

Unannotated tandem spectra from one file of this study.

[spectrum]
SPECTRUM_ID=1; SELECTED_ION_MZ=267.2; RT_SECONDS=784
211.1(1.6%)
155.0(4.0%)
99.0(100.0%)
57.1(2.2%)
